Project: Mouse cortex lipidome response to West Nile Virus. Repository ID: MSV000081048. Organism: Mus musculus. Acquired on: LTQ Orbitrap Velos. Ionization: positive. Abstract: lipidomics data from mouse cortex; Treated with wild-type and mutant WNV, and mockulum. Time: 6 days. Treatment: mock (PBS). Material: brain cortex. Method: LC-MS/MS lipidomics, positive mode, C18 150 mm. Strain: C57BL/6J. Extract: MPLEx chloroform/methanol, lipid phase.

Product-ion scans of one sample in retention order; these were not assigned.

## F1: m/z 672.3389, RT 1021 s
486.9595; 33
573.6177; 46
582.2892; 32
613.3825; 37
625.5319; 67
629.2324; 46
630.2622; 41
653.6480; 68
654.5551; 100
655.4426; 44

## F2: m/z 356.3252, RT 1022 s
100.1103; 6
143.1886; 6
195.1304; 6
269.9799; 6
285.0089; 41
286.0091; 100
287.0056; 47

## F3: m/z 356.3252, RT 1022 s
141.0975; 23
200.2266; 24
260.0809; 17
267.0280; 27
268.0049; 100
268.9481; 48
280.2556; 25
285.1821; 36
320.2882; 16
339.2328; 25

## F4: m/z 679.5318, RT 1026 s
180.0992; 8
194.1145; 100
206.1147; 7
220.1302; 33
223.1174; 11
224.1244; 8
252.1193; 6
282.1306; 9
318.2391; 7
320.2568; 5

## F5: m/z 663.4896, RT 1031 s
366.2870; 7
449.2411; 5
503.4268; 11
519.3951; 15
533.3891; 7
551.3746; 11
552.1053; 6
578.2864; 5
607.4493; 100
627.5626; 5

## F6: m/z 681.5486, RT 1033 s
259.1272; 15
310.1919; 14
352.2928; 15
370.3293; 21
519.3627; 60
605.4194; 13
623.5083; 33
634.8867; 16
645.7783; 16
681.5519; 100

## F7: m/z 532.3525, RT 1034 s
319.1078; 4
375.1705; 100
431.2331; 78
487.2953; 27
532.3539; 5

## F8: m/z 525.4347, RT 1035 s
141.0694; 5
170.1167; 40
184.0729; 5
188.1273; 9
227.0461; 5
239.0457; 30
280.2623; 6
283.1078; 5
413.0532; 9
469.1150; 100

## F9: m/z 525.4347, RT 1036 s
170.0724; 27
188.0687; 83
280.2563; 12
449.4650; 5
467.3428; 100
469.0780; 31
470.1670; 5
507.3759; 9

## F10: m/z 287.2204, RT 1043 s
177.0670; 100

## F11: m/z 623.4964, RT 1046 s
155.0935; 14
177.1423; 13
294.3533; 17
344.0763; 16
436.4563; 16
465.5558; 15
556.4504; 14
567.2830; 34
582.5540; 12
605.4674; 100

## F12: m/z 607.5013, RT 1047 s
128.8844; 22
131.0368; 23
280.2938; 21
311.1960; 26
473.4277; 25
495.0912; 28
525.1017; 21
551.3979; 61
571.5939; 39
589.4902; 100

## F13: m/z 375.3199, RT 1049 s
107.0543; 21
125.0210; 25
134.9968; 37
142.0828; 14
153.0458; 13
155.0385; 17
170.0530; 19
172.0698; 53
188.0460; 100
216.1585; 15

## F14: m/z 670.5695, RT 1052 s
391.3264; 16
475.4478; 15
529.3391; 18
572.4479; 15
585.1024; 15
607.3498; 13
609.1740; 15
611.3732; 21
652.3278; 100
653.4188; 53

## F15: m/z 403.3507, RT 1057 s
231.0162; 17
249.0988; 19
279.3385; 19
283.2903; 46
284.2752; 100
329.1263; 24
333.1889; 22
347.1207; 19
385.2064; 84
387.3757; 22

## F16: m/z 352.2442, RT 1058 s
165.0895; 58
194.2244; 52
210.1138; 34
233.1815; 23
239.1344; 19
306.3676; 100
317.1817; 23
322.1548; 20
334.3241; 99
335.3689; 57

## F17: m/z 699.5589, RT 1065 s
280.2142; 25
292.2334; 48
296.2634; 22
310.2705; 25
354.3846; 17
601.6028; 26
623.5211; 29
640.8592; 28
641.5305; 100
681.4583; 29

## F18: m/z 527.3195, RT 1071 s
191.0971; 58
386.3752; 8
398.1550; 62
454.2375; 51
469.3822; 14
509.5045; 21
510.3108; 100

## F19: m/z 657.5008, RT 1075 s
263.2032; 100
362.1465; 69
417.1359; 82
467.3737; 31
518.4090; 72
594.3298; 26
600.6971; 25
601.3394; 37
639.6946; 88
640.5828; 53

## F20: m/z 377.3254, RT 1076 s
133.0204; 21
171.2001; 48
195.1937; 69
279.2429; 25
303.2057; 22
320.1982; 37
321.1183; 36
359.3068; 100
360.3306; 23
361.3808; 24

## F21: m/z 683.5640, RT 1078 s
172.0988; 39
230.1092; 33
256.1338; 57
280.2237; 94
294.1750; 100
296.2046; 31
354.3002; 65
386.2664; 38
607.4587; 79
625.5367; 99

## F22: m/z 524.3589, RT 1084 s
104.1067; 4
184.0727; 100
185.0764; 36
186.0770; 26

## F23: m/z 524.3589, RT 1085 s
183.9768; 66
185.0012; 27
185.9712; 21
506.3730; 100

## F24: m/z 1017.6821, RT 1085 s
104.1068; 19
184.0728; 100
478.3279; 5
496.3384; 22
522.3541; 5

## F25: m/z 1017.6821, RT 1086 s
478.2777; 16
496.3423; 94
504.3998; 10
510.3412; 8
522.3549; 100
536.3302; 7
625.4611; 42
679.3781; 7

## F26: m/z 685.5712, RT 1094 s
294.2017; 33
295.2823; 37
296.2262; 40
354.8304; 30
356.0191; 32
429.0855; 82
430.0872; 100
627.5485; 42
640.1760; 24
667.4588; 27

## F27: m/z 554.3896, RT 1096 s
413.3159; 100
496.3752; 25
509.4557; 5
536.3430; 17
537.4218; 6

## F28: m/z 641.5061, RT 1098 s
109.1011; 11
128.1428; 10
155.1056; 10
172.1333; 12
184.0726; 10
235.7592; 9
279.2294; 13
293.2098; 14
553.4244; 10
641.5129; 100

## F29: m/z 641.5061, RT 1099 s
328.9966; 27
355.8581; 31
373.1213; 19
433.1686; 36
456.2828; 28
467.3907; 50
538.2487; 28
539.3356; 22
558.2828; 38
623.5874; 100

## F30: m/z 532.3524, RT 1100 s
319.1084; 4
375.1705; 100
431.2330; 81
487.2955; 28
532.3501; 5

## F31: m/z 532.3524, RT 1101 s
431.2331; 20
487.2565; 100

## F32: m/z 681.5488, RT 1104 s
210.2679; 18
292.2989; 19
294.3330; 18
318.2427; 14
519.3142; 34
536.4503; 14
587.4082; 21
623.5061; 100
663.5084; 42
664.4128; 13

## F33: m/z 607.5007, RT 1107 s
269.2774; 18
294.3043; 20
392.4567; 18
418.2847; 17
468.4010; 19
551.3523; 17
563.2948; 18
564.7271; 17
589.5106; 100
590.5643; 30

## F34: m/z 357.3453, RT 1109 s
231.0017; 12
245.2382; 14
261.1778; 11
269.0455; 9
272.2524; 11
280.2859; 19
285.2643; 16
287.1185; 18
297.2591; 16
339.2834; 100

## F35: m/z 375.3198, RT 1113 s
125.0084; 13
135.0478; 13
142.0269; 29
155.0063; 38
171.0191; 19
172.0710; 86
173.1619; 15
188.0441; 100
216.1035; 35
217.1003; 28

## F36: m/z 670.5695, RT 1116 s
294.3550; 43
414.2751; 27
498.2881; 100
529.4281; 35
555.2535; 34
584.2347; 28
590.5336; 29
610.5434; 36
625.6047; 48
653.4821; 27

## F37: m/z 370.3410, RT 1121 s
106.0864; 5
116.9675; 23
195.0354; 100
268.9498; 10
310.9940; 4
328.0809; 16
329.0072; 4

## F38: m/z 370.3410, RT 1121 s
132.0199; 27
252.2614; 22
272.1796; 20
281.1317; 40
281.9295; 26
296.2694; 16
308.2161; 18
325.1979; 21
328.0884; 100
352.2219; 73

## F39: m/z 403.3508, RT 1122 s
230.8723; 28
276.7545; 37
300.3439; 37
319.1710; 38
327.0880; 46
347.2371; 62
351.2887; 26
357.2572; 31
376.4317; 31
385.3159; 100

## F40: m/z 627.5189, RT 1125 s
145.9939; 6
269.2563; 11
332.1293; 7
335.3341; 7
341.3138; 100
542.2783; 6
582.4631; 12
597.8316; 11
609.7913; 11
610.8101; 6

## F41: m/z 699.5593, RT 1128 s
294.2335; 16
296.2127; 30
354.3533; 34
362.2972; 15
514.6071; 24
601.6672; 23
623.4633; 22
640.9234; 36
641.5931; 100
681.3961; 45

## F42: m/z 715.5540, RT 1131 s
226.1022; 4
362.2612; 5
378.2817; 12
545.1425; 4
657.5107; 100
672.5138; 7
697.5386; 14

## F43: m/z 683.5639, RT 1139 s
198.0739; 34
210.0435; 18
228.0703; 20
256.2285; 19
280.2155; 48
294.1923; 66
296.1743; 21
354.2628; 28
607.4044; 32
625.4930; 100

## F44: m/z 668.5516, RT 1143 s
309.9962; 69
343.2789; 44
506.3802; 51
583.2626; 36
586.8032; 49
610.9611; 40
626.2605; 42
633.7103; 63
650.3254; 100
650.9613; 75

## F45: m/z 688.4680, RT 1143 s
102.0370; 73
121.0882; 70
172.0421; 53
205.0787; 100
220.1019; 18
245.1099; 22
291.1154; 58
321.1257; 77
391.2037; 52
393.2191; 24

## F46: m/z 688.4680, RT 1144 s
291.0421; 56
292.0354; 43
321.1313; 10
391.1404; 100
393.2010; 39
420.2986; 6
434.2676; 33
588.4134; 39
670.4873; 23
671.5141; 10

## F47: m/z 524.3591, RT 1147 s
184.0920; 13
185.0536; 8
185.9506; 5
463.2188; 11
504.3755; 5
506.3287; 100

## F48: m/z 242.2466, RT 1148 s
88.0947; 9
144.0958; 9
184.1541; 6
200.1250; 21
207.2127; 9
224.1230; 100
225.1722; 71

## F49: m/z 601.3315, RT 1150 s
314.2778; 15
341.3925; 10
345.4256; 12
414.4122; 22
425.3123; 11
427.4847; 10
432.2861; 12
477.2990; 17
516.3448; 28
583.4051; 100

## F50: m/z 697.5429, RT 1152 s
171.1629; 18
265.0898; 16
448.1718; 15
599.6006; 21
603.2750; 27
618.4862; 15
622.2626; 100
641.3360; 43
654.4821; 22
679.5507; 15

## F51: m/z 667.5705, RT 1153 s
225.0627; 34
309.1745; 78
345.2903; 54
465.3112; 53
505.2383; 100
558.1880; 27
569.4513; 31
611.3525; 93
624.9981; 56
650.4291; 61

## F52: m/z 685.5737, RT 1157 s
280.2759; 15
281.2071; 15
282.3016; 13
294.1569; 28
295.2779; 22
296.1905; 25
430.0582; 22
609.5628; 39
626.7042; 16
627.4925; 100

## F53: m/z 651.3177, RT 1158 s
219.1471; 42
341.2520; 4
595.2457; 100

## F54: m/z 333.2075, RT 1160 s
162.8804; 13
164.0605; 19
170.0796; 40
194.0789; 18
206.0326; 36
249.1425; 21
250.0969; 43
305.3218; 20
316.1765; 100
317.2040; 56

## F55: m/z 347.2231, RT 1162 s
170.0240; 28
206.0570; 73
249.1231; 5
264.0739; 45
265.2435; 36
269.2177; 6
273.2741; 10
330.0542; 74
331.2326; 100
331.9896; 7

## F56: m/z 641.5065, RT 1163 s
172.0767; 20
292.2573; 31
294.1830; 24
296.2881; 31
362.2129; 29
456.3041; 19
583.4026; 29
605.5930; 24
623.4902; 100
624.4597; 32

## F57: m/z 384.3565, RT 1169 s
103.0752; 100
106.9826; 32
200.8626; 52
287.2782; 34
350.8245; 38

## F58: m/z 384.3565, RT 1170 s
155.1885; 12
180.0267; 15
201.1253; 38
221.1867; 59
263.2254; 11
325.2157; 12
328.3708; 12
356.3802; 25
366.1060; 23
384.3573; 100

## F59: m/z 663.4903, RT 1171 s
220.0188; 15
266.1087; 26
296.1147; 19
318.2824; 23
320.2023; 40
366.1657; 100
587.5810; 24
605.5529; 58
607.3101; 30
645.4683; 19

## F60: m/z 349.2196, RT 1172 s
124.0761; 5
208.1198; 36
209.0345; 19
257.2861; 5
266.1362; 62
267.0401; 44
269.0842; 8
285.0977; 5
332.2029; 100
333.1778; 96

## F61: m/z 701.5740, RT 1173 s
184.0396; 17
263.0837; 11
388.2782; 14
404.1158; 13
405.2441; 12
406.3110; 16
407.2480; 13
643.5281; 100
683.5916; 23
684.5834; 64

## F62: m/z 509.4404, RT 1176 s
230.9993; 9
336.8777; 9
338.1996; 10
378.4100; 9
411.3999; 15
419.2184; 10
422.3308; 100
453.1907; 72
491.2472; 32
492.3443; 10

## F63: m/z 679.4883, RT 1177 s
194.0738; 62
220.1001; 24
290.2330; 16
294.2445; 28
308.2996; 15
320.3091; 12
382.2077; 25
621.4877; 100
661.6565; 15
662.5134; 19

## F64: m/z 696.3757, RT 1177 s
163.1105; 6
219.1733; 51
595.2556; 100
651.3180; 93

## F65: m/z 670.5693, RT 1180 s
372.3923; 33
381.1791; 36
407.4006; 100
419.3227; 47
538.1539; 34
540.6406; 39
549.2976; 43
583.2404; 34
611.1895; 29
656.8989; 48

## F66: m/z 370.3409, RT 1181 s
116.9676; 25
174.1358; 7
174.1526; 6
195.0355; 100
213.8479; 6
241.0056; 7
268.9486; 8
276.7990; 7
328.0803; 20
331.7066; 6

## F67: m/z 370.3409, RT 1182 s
119.0920; 15
197.0982; 35
221.1718; 16
255.1680; 20
281.2550; 15
309.2612; 29
334.8054; 18
344.2818; 18
352.3420; 100
354.3244; 41

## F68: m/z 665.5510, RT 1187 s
180.0990; 41
194.1145; 100
222.1093; 10
223.1171; 56
224.1249; 25
296.1459; 8
336.2498; 17
350.2288; 16
352.2448; 41
395.2500; 9

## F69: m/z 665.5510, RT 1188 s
194.0629; 14
296.2635; 18
310.2143; 25
336.2494; 27
352.2282; 40
395.2132; 12
589.5765; 90
605.1196; 44
606.6921; 28
607.5699; 100

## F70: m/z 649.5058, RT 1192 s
320.2149; 11
334.2617; 18
336.2078; 27
350.1937; 30
351.2178; 18
352.1887; 19
460.4172; 20
573.5043; 100
591.5070; 41
631.5833; 15

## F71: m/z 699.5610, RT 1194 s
172.1309; 9
280.2027; 14
292.1501; 15
296.1849; 15
310.1603; 31
354.2704; 11
362.2724; 9
623.4552; 13
640.8718; 13
641.5425; 100

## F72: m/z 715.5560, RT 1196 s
184.1566; 23
419.8105; 18
464.1560; 17
465.3694; 100
474.7748; 26
529.5486; 20
603.5527; 29
627.8253; 16
655.3960; 34
698.4242; 47

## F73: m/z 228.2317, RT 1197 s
102.0816; 11
128.0797; 9
137.9884; 10
144.1886; 7
170.1019; 7
174.1528; 12
186.1229; 17
193.0443; 25
210.1655; 100
211.1722; 32

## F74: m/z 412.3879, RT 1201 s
185.1103; 18
189.1588; 18
258.2157; 24
296.1617; 17
301.2711; 31
316.2299; 20
367.3484; 30
369.1975; 20
394.4302; 53
395.2992; 100

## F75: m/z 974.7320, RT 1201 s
194.1142; 84
206.1142; 14
220.1300; 100
233.1381; 18
250.1403; 98
280.1504; 24
318.2390; 16
334.2336; 17
350.2291; 35
974.7194; 24

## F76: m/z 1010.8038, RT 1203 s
530.5132; 20
531.3771; 17
681.7811; 20
713.4111; 27
760.3605; 18
761.5341; 18
923.3947; 23
952.6606; 100
992.6047; 39
993.4633; 22

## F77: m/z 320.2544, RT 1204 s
124.0456; 11
147.0284; 7
219.1068; 11
220.1871; 6
221.0094; 8
222.2092; 9
223.0993; 100
236.1655; 6
302.1620; 30
303.2668; 15

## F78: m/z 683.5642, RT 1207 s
172.0788; 20
210.0703; 19
280.2111; 13
294.2111; 68
296.2072; 17
316.1826; 18
354.2442; 13
607.5693; 14
624.6995; 23
625.5160; 100

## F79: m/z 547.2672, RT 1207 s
220.9867; 72
339.2431; 22
340.1986; 23
491.0778; 78
491.8727; 23
502.4224; 25
528.6938; 100
529.7092; 85
530.5400; 31
539.2675; 22

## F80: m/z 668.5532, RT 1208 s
280.2282; 28
294.2949; 9
295.2850; 12
296.3095; 90
298.3261; 16
314.0296; 13
593.6398; 67
610.4717; 28
611.4967; 100
651.4315; 12

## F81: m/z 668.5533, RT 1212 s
312.3086; 21
483.3787; 33
570.5094; 25
574.6278; 51
592.6961; 22
610.5165; 100
632.5696; 22
650.4892; 52
651.5027; 33
668.5500; 93

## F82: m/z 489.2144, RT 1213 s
377.0408; 48
433.1519; 100
434.1244; 5
470.2623; 5
471.3863; 9
472.3408; 11

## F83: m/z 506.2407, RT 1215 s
122.9277; 32
198.9884; 40
297.1762; 28
304.3283; 70
305.2971; 32
350.0850; 30
365.2830; 45
445.3363; 35
488.5156; 100
489.4815; 54

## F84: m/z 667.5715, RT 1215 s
212.1957; 17
276.3434; 14
469.7968; 12
525.3172; 19
526.4323; 15
581.9984; 14
591.4458; 32
609.6542; 100
649.4889; 26
658.1017; 21

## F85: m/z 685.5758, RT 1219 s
172.0903; 11
294.2225; 25
295.2047; 28
296.2380; 26
298.2519; 14
429.1447; 22
430.1751; 36
609.4884; 37
626.6280; 16
627.5345; 100

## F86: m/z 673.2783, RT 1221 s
184.0728; 14
198.9915; 32
239.0461; 8
275.0227; 12
331.0849; 75
387.1472; 27
449.0305; 9
505.0930; 56
561.1553; 100
617.2172; 20

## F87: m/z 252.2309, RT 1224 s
123.0182; 32
138.1117; 30
176.1899; 44
189.2093; 38
192.1977; 29
206.1096; 47
207.1414; 38
217.2230; 23
234.1377; 100
235.2708; 93

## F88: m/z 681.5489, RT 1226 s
170.0333; 5
285.1976; 4
292.2124; 16
295.3451; 6
310.3566; 9
481.3752; 6
622.5930; 11
623.5155; 100
649.7270; 4

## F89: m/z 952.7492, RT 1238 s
692.4932; 42
765.7313; 40
767.4858; 47
866.7103; 44
867.4065; 46
893.5798; 100
894.3905; 37
916.6328; 39
934.4884; 95
935.6119; 75

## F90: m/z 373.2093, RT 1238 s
187.0958; 1
233.0844; 1
283.2645; 1
287.0081; 1
356.2928; 1
373.2103; 100

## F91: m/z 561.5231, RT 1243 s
246.2426; 5
263.3056; 8
264.2235; 12
265.1912; 9
280.2328; 47
281.2003; 100
282.2072; 54
364.2675; 7
365.2848; 18
543.4023; 5

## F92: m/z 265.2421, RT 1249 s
97.0968; 5
124.1229; 7
135.1016; 5
150.0513; 12
163.1378; 8
164.1028; 4
245.2255; 12
247.2429; 100

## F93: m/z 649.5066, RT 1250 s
194.1143; 20
220.1305; 6
236.1249; 16
250.1405; 10
280.1509; 15
281.1544; 14
282.1563; 6
334.2339; 8
336.2500; 11
649.5085; 100

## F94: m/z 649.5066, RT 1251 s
334.1884; 63
393.3760; 29
476.4846; 43
477.4585; 39
478.4857; 37
507.5362; 66
508.7235; 24
533.4451; 22
631.4888; 100
632.5645; 34

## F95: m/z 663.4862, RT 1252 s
180.0990; 24
194.1144; 100
206.1145; 22
220.1301; 73
296.1458; 30
320.2553; 20
366.2240; 29
517.3965; 19
518.3992; 22
663.4884; 81

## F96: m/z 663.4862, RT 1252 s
320.1902; 29
323.1962; 18
366.1589; 77
367.2992; 32
464.4120; 20
521.6019; 19
531.8262; 16
607.4051; 100
628.3817; 33
645.4920; 36

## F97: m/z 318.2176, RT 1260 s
204.1029; 27
219.2589; 35
262.9491; 34
301.3226; 94
315.3543; 100

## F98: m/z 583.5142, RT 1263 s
304.9825; 32
341.2453; 44
442.3202; 30
457.3380; 25
473.0990; 50
495.4662; 25
523.6495; 27
565.4117; 100
566.3867; 27
577.5302; 26

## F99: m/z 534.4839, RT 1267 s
110.0594; 22
302.2447; 35
376.1729; 34
377.1783; 41
432.2382; 30
433.1494; 31
433.2399; 78
474.3537; 39
474.8681; 100
489.3018; 78

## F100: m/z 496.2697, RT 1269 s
184.0490; 51
273.8439; 16
275.1809; 13
406.4278; 13
422.3986; 14
440.4345; 45
447.1542; 12
464.3947; 25
478.3734; 100
487.2187; 17
